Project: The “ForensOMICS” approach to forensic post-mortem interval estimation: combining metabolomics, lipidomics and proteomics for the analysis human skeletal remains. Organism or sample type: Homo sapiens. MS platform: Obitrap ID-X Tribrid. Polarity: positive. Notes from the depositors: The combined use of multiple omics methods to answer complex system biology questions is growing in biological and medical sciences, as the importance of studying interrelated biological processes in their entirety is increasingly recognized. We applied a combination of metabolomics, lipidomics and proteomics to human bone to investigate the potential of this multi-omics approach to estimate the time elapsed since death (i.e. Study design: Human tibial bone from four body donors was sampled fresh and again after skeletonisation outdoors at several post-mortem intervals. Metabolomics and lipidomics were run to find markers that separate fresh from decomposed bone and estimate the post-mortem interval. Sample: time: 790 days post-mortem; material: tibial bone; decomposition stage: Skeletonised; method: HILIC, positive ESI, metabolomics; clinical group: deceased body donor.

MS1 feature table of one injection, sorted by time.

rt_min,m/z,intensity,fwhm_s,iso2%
5.21,602.9419,6.4e4,6,-
5.21,735.5266,5.7e4,12,-
5.21,166.1333,5.6e4,6,-
5.21,172.1075,5.6e4,6,-
5.21,423.7758,5.6e4,3,-
5.21,910.1225,5.6e4,6,-
5.21,842.5243,5.2e4,6,-
5.21,885.5469,5.2e4,8,-
5.21,345.1761,4.9e4,7,-
5.23,253.1286,1.1e5,6,-
5.23,329.1922,5.7e4,6,-
5.23,115.0861,5.5e4,8,-
5.24,860.6638,2.2e5,23,-
5.24,734.5214,1.9e5,8,-
5.24,493.6491,1.6e5,15,-
5.24,832.6327,1.5e5,8,-
5.24,858.5989,1.3e5,3,-
5.24,349.1826,1.0e5,2,-
5.24,173.4578,8.0e4,3,-
5.24,393.2092,7.5e4,5,-
5.24,254.1127,7.4e4,7,-
5.24,612.5024,7.2e4,14,-
5.24,151.1436,6.9e4,5,-
5.24,789.6103,6.1e4,8,-
5.24,864.0363,5.9e4,4,-
5.24,437.2350,5.9e4,5,-
5.24,495.8128,5.4e4,3,-
5.24,994.7489,5.3e4,4,-
5.24,641.5377,5.1e4,10,-
5.26,161.1360,1.2e5,6,-
5.26,344.1921,5.6e4,6,-
5.30,226.0791,9.9e4,10,-
5.31,214.1179,2.5e5,6,-
5.31,390.1745,5.5e4,8,-
5.31,197.0914,5.1e4,7,-
5.32,236.0998,5.7e4,6,-
5.34,626.0614,7.6e4,3,-
5.36,171.0758,6.6e4,10,-
5.36,315.1652,5.6e4,8,-
5.37,286.1864,5.8e4,8,-
5.37,252.0947,5.1e4,6,-
5.39,337.1472,1.3e5,6,-
5.40,121.0643,2.4e5,6,-
5.40,298.1387,8.7e4,7,-
5.42,323.1316,7.0e4,8,-
5.42,198.0866,5.2e4,7,-
5.43,993.7463,1.3e5,3,-
5.43,844.0831,1.2e5,6,-
5.43,841.5215,1.0e5,4,-
5.43,923.6357,8.8e4,2,-
5.43,527.2808,5.4e4,8,-
5.43,732.4593,5.3e4,28,-
5.43,784.4878,5.2e4,9,-
5.43,378.1765,5.2e4,6,-
5.43,382.2079,4.9e4,5,-
5.45,173.4597,2.2e5,5,-
5.46,429.2445,7.1e4,6,-
5.46,600.3814,5.5e4,9,-
5.47,426.2340,1.9e5,7,-
5.48,342.1764,1.9e5,7,-
5.48,448.2158,1.4e5,6,-
5.49,325.1495,9.2e4,7,-
5.49,156.1125,5.5e4,9,-
5.49,286.2227,5.2e4,12,-
5.51,146.0805,2.0e5,3,-
5.52,338.1425,9.8e4,7,-
5.53,173.4615,1.7e5,5,-
5.53,367.1972,9.7e4,9,-
5.55,299.1340,1.1e5,7,-
5.55,308.1207,9.5e4,5,-
5.55,641.3599,9.2e4,7,-
5.55,127.0578,5.0e4,4,-
5.55,297.1546,5.0e4,10,-
5.57,171.1234,7.0e4,6,-
5.59,217.0812,8.1e4,8,-
5.60,309.1159,7.5e4,6,-
5.63,578.4122,1.1e5,31,-
5.63,238.0791,5.0e4,11,-
5.64,527.2448,6.2e4,7,-
5.64,442.2287,6.1e4,9,-
5.64,239.0630,5.6e4,8,-
5.66,194.1169,1.8e5,10,-
5.66,173.4593,1.6e5,9,-
5.70,756.5319,2.3e5,2,-
5.70,778.5450,1.8e5,2,-
5.70,580.4278,1.6e5,16,-
5.70,227.1496,1.6e5,7,-
5.70,241.2029,1.3e5,3,-
5.70,594.9449,1.2e5,7,-
5.70,128.0814,1.2e5,6,-
5.70,555.8535,1.2e5,3,-
5.70,622.4390,1.1e5,5,-
5.70,583.0740,1.1e5,5,-
5.70,817.6415,1.1e5,11,-
5.70,316.1970,1.0e5,5,-
5.70,626.0613,9.9e4,3,-
5.70,413.2138,9.2e4,9,-
5.70,125.0705,9.2e4,7,-
5.70,341.1812,8.0e4,7,-
5.70,572.9317,8.0e4,8,-
5.70,396.1871,7.6e4,11,-
5.70,196.1438,7.4e4,8,-
5.70,708.5093,7.3e4,9,-
5.70,498.2662,7.2e4,11,-
5.70,578.7456,6.5e4,4,-
5.70,627.4343,6.0e4,3,-
5.70,597.5117,5.7e4,3,-
5.70,657.5320,5.4e4,5,-
5.70,881.1136,5.4e4,5,-
5.70,564.0694,5.4e4,13,-
5.70,399.2346,5.3e4,2,-
5.72,363.1631,6.0e4,7,-
5.74,368.1925,2.8e5,7,-
5.74,413.2501,8.3e4,7,-
5.75,390.1745,2.2e5,7,-
5.75,275.0742,1.5e5,6,-
5.75,173.4601,1.4e5,5,-
5.75,273.1912,9.0e4,7,-
5.75,665.7949,6.6e4,2,-
5.76,194.1282,7.4e4,7,-
5.78,426.2454,1.1e5,5,-
5.78,190.1180,1.1e5,5,-
5.78,464.4298,5.5e4,9,-
5.78,613.0932,5.0e4,4,-
5.79,778.0434,2.7e5,16,-
5.79,836.0848,2.7e5,14,-
5.79,857.5962,2.7e5,13,-
5.79,563.4015,2.5e5,12,-
5.79,624.4537,1.9e5,16,-
5.79,157.1079,1.7e5,7,-
5.79,728.5860,1.5e5,11,-
5.79,526.4298,1.5e5,26,-
5.79,593.0862,1.3e5,2,-
5.79,684.5598,1.3e5,16,-
5.79,228.1699,1.2e5,5,-
5.79,356.1921,1.1e5,5,-
5.79,400.2183,1.0e5,7,-
5.79,668.9811,9.6e4,2,-
5.79,690.9944,9.4e4,3,-
5.79,722.5079,9.3e4,13,-
5.79,214.1179,9.3e4,6,-
5.79,945.6478,9.1e4,2,-
5.79,902.6249,8.1e4,3,-
5.79,646.9682,6.9e4,4,-
5.79,666.4672,6.9e4,9,-
5.79,382.2082,6.1e4,12,-
5.79,965.7148,5.8e4,17,-
5.79,422.3831,5.6e4,3,-
5.79,344.1809,5.6e4,8,-
5.79,378.1747,5.5e4,6,-
5.79,467.8017,5.5e4,9,-
5.79,641.5374,5.5e4,13,-
5.79,864.0362,5.3e4,10,-
5.79,466.4089,5.0e4,16,-
5.79,598.4177,5.0e4,4,-
5.80,177.1017,5.1e4,7,-
5.81,223.0682,4.9e4,16,-
5.82,293.1122,5.0e4,9,-
5.83,168.1126,5.1e4,6,-
5.85,116.0814,1.2e5,7,-
5.86,549.0605,1.0e5,9,-
5.86,822.5710,6.6e4,35,-
5.87,835.5834,3.1e5,14,-
5.87,770.5477,2.9e5,22,-
5.87,992.7421,2.1e5,10,-
5.87,721.5047,1.5e5,12,-
5.87,705.0098,1.4e5,5,-
5.87,596.5079,1.3e5,9,-
5.87,844.0821,1.1e5,7,-
5.87,524.7068,9.8e4,5,-
5.87,865.5940,8.8e4,10,-
5.87,651.1192,7.7e4,10,-
5.87,885.5455,7.2e4,5,-
5.87,653.4122,7.1e4,9,-
5.87,680.8043,6.9e4,11,-
5.87,266.1103,6.0e4,7,-
5.87,612.7590,6.0e4,25,-
5.87,528.9060,5.9e4,3,-
5.87,848.5131,5.9e4,9,-
5.87,526.2965,5.8e4,7,-
5.87,705.5119,5.6e4,6,-
5.87,261.1299,5.2e4,15,-
5.87,710.4958,5.2e4,4,-
5.87,709.5130,4.9e4,6,-
5.89,607.0930,1.6e5,11,-
5.89,554.0576,1.4e5,15,-
5.89,778.5449,1.3e5,13,-
5.89,539.2808,1.1e5,20,-
5.89,880.6121,9.9e4,7,-
5.89,163.1224,9.8e4,7,-
5.89,305.1561,9.0e4,13,-
5.89,685.5632,5.7e4,10,-
5.89,924.6393,5.4e4,5,-
5.90,335.1315,3.0e5,8,-
5.90,712.5061,1.9e5,12,-
5.90,386.2030,1.8e5,12,-
5.90,876.6588,1.4e5,28,-
5.90,597.7494,1.0e5,5,-
5.90,357.1761,1.0e5,9,-
5.90,358.2073,1.0e5,6,-
